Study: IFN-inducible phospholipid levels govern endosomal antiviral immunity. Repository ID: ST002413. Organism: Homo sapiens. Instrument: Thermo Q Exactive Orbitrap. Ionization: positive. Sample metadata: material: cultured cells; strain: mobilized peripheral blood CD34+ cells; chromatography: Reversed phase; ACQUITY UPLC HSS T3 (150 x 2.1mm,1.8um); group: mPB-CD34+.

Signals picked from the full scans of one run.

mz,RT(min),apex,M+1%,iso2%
270.243,7.84,2.6e4,-,-
211.169,7.84,2.5e4,-,-
163.148,7.84,2.3e4,-,-
175.148,7.84,2.3e4,-,-
483.377,7.84,2.2e4,-,-
193.159,7.84,2.2e4,-,-
269.211,7.84,2.0e4,-,-
173.133,7.84,2.0e4,-,-
221.175,7.84,1.9e4,-,-
287.222,7.84,1.8e4,-,-
362.303,7.84,1.7e4,-,-
181.159,7.84,1.4e4,-,-
488.395,7.84,1.4e4,-,-
191.143,7.84,1.3e4,-,-
286.238,7.84,1.1e4,-,-
210.185,7.84,9.0e3,-,-
239.978,7.84,8.8e3,-,-
155.107,7.84,7.3e3,-,-
263.237,7.84,6.7e3,-,-
399.326,7.85,8.5e4,31,-
669.221,7.85,2.8e4,-,-
439.318,7.85,2.7e4,-,-
417.336,7.85,2.6e4,-,-
334.310,7.85,2.6e4,-,-
628.195,7.85,2.3e4,-,-
132.084,7.85,1.6e4,-,-
253.264,7.85,1.1e4,-,-
208.170,7.85,9.3e3,-,-
229.180,7.85,8.9e3,-,-
333.335,7.85,6.7e3,-,-
182.191,7.87,3.8e4,-,-
132.147,7.87,1.0e4,-,-
381.315,7.87,9.5e3,-,-
328.321,7.88,2.8e4,-,-
132.181,7.88,1.2e4,-,-
235.222,7.88,1.2e4,-,-
388.394,7.90,3.7e4,27,-
132.155,7.90,1.2e4,-,-
266.244,7.90,6.9e3,-,-
904.693,7.91,3.7e4,-,-
176.165,7.91,6.8e3,-,-
141.133,7.93,2.2e4,-,-
480.426,7.93,1.3e4,-,-
363.955,7.93,6.8e3,-,-
141.092,7.94,8.8e3,-,-
453.318,7.94,7.4e3,-,-
129.111,7.94,6.8e3,-,-
155.148,7.96,2.6e4,-,-
197.194,7.96,9.3e3,-,-
400.351,7.96,8.4e3,-,-
283.175,7.96,6.7e3,-,-
860.667,7.97,3.2e4,45,-
286.310,7.97,2.2e4,-,-
196.189,7.97,7.6e3,-,-
221.234,7.99,9.5e3,-,-
188.143,7.99,8.2e3,-,-
299.258,7.99,8.1e3,-,-
476.306,7.99,7.5e3,-,-
234.218,7.99,7.5e3,-,-
329.243,8.00,2.9e4,-,-
458.303,8.00,1.8e4,-,-
348.367,8.00,7.3e3,-,-
516.356,8.02,2.4e4,-,-
195.138,8.02,8.1e3,-,-
377.269,8.02,7.9e3,-,-
543.436,8.02,7.3e3,-,-
816.641,8.03,3.6e4,-,-
236.236,8.03,2.7e4,-,-
235.226,8.03,2.5e4,-,-
242.248,8.03,1.4e4,-,-
502.409,8.03,7.6e3,-,-
295.227,8.03,7.3e3,-,-
182.165,8.03,7.1e3,-,-
370.295,8.03,6.9e3,-,-
263.237,8.03,6.5e3,-,-
284.295,8.05,2.1e4,-,-
169.177,8.05,1.0e4,-,-
183.194,8.05,7.8e3,-,-
177.044,8.05,7.3e3,-,-
232.145,8.05,7.0e3,-,-
423.308,8.06,2.2e4,-,-
282.279,8.06,8.0e3,-,-
155.175,8.06,7.2e3,-,-
772.614,8.09,2.6e4,56,-
383.315,8.09,1.1e4,-,-
176.144,8.09,1.1e4,-,-
132.155,8.09,9.1e3,-,-
428.385,8.09,9.0e3,-,-
289.932,8.09,8.5e3,-,-
163.075,8.09,7.9e3,-,-
156.102,8.09,6.8e3,-,-
157.097,8.11,6.8e3,-,-
166.123,8.11,6.6e3,-,-
855.584,8.12,7.6e3,-,-
155.148,8.14,2.8e4,-,-
332.292,8.15,4.4e4,-,-
312.362,8.15,2.1e4,-,-
358.368,8.15,1.6e4,-,-
368.363,8.15,1.4e4,-,-
134.143,8.15,1.2e4,-,-
293.284,8.15,9.7e3,-,-
728.588,8.17,3.2e4,48,-
898.608,8.17,8.8e3,-,-
223.154,8.17,6.7e3,-,-
397.272,8.18,2.1e4,-,-
359.316,8.18,2.0e4,-,-
341.305,8.18,1.7e4,-,-
282.254,8.18,1.3e4,-,-
457.283,8.18,1.2e4,-,-
419.276,8.18,9.4e3,-,-
389.410,8.18,8.4e3,-,-
132.134,8.20,2.9e4,-,-
476.306,8.21,7.4e3,-,-
225.149,8.21,7.1e3,-,-
235.250,8.23,2.7e4,-,-
132.122,8.23,1.0e4,-,-
359.240,8.23,9.7e3,-,-
223.229,8.23,9.2e3,-,-
155.134,8.23,6.6e3,-,-
249.267,8.24,1.9e4,-,-
132.096,8.24,1.2e4,-,-
267.280,8.24,9.3e3,-,-
597.010,8.24,7.0e3,-,-
398.362,8.24,6.5e3,-,-
140.991,8.24,6.5e3,-,-
684.562,8.26,2.7e4,45,-
472.411,8.26,1.7e4,-,-
222.220,8.26,1.1e4,-,-
256.227,8.26,9.8e3,-,-
299.258,8.26,8.3e3,-,-
179.176,8.26,8.1e3,-,-
174.128,8.27,1.2e4,-,-
155.165,8.27,9.1e3,-,-
141.148,8.27,6.9e3,-,-
186.168,8.27,6.7e3,-,-
401.341,8.29,4.1e4,23,-
285.976,8.29,8.1e3,-,-
132.133,8.30,3.6e4,-,-
134.145,8.30,1.6e4,-,-
286.970,8.30,8.4e3,-,-
355.690,8.30,7.7e3,-,-
263.237,8.30,7.5e3,-,-
291.191,8.30,7.2e3,-,-
358.308,8.32,2.2e4,-,-
319.299,8.32,1.7e4,-,-
156.102,8.32,6.5e3,-,-
399.347,8.33,6.5e4,24,-
421.328,8.33,5.7e4,-,-
640.536,8.33,3.4e4,37,-
441.394,8.33,2.5e4,-,-
578.903,8.33,1.4e4,-,-
191.154,8.33,1.3e4,-,-
394.379,8.33,1.2e4,-,-
614.942,8.33,8.2e3,-,-
466.911,8.35,1.2e4,-,-
150.128,8.35,8.0e3,-,-
551.355,8.35,1.2e4,-,-
218.191,8.35,8.0e3,-,-
478.389,8.38,8.9e4,31,-
209.081,8.38,8.4e4,11,-
492.405,8.38,4.7e4,35,-
167.034,8.38,2.7e4,-,-
132.145,8.38,1.8e4,-,-
862.559,8.38,1.7e4,-,-
1153.721,8.38,1.6e4,-,-
235.254,8.38,1.3e4,-,-
543.400,8.38,1.0e4,-,-
197.211,8.38,9.1e3,-,-
305.303,8.38,7.9e3,-,-
164.144,8.38,6.5e3,-,-
191.070,8.38,5.1e4,-,-
429.240,8.38,2.4e4,-,-
548.914,8.38,1.4e4,-,-
500.992,8.38,9.4e3,-,-
235.228,8.41,2.3e4,-,-
197.194,8.41,1.0e4,-,-
183.194,8.41,8.7e3,-,-
363.955,8.41,7.9e3,-,-
273.167,8.41,6.9e3,-,-
596.509,8.44,3.6e4,36,-
155.148,8.44,3.1e4,-,-
249.243,8.44,1.4e4,-,-
170.118,8.44,8.2e3,-,-
429.369,8.44,4.2e4,-,-
388.342,8.44,3.8e4,-,-
259.190,8.44,3.3e4,-,-
458.421,8.44,2.6e4,-,-
249.240,8.44,1.8e4,-,-
409.271,8.44,1.6e4,-,-
301.237,8.44,1.4e4,-,-
272.185,8.44,8.1e3,-,-
289.932,8.44,7.8e3,-,-
247.004,8.44,6.8e3,-,-
472.411,8.47,2.6e4,-,-
256.227,8.47,1.5e4,-,-
472.436,8.47,1.4e4,-,-
265.216,8.47,8.9e3,-,-
441.334,8.47,2.0e4,-,-
630.916,8.47,7.2e3,-,-
864.574,8.50,1.3e4,-,-
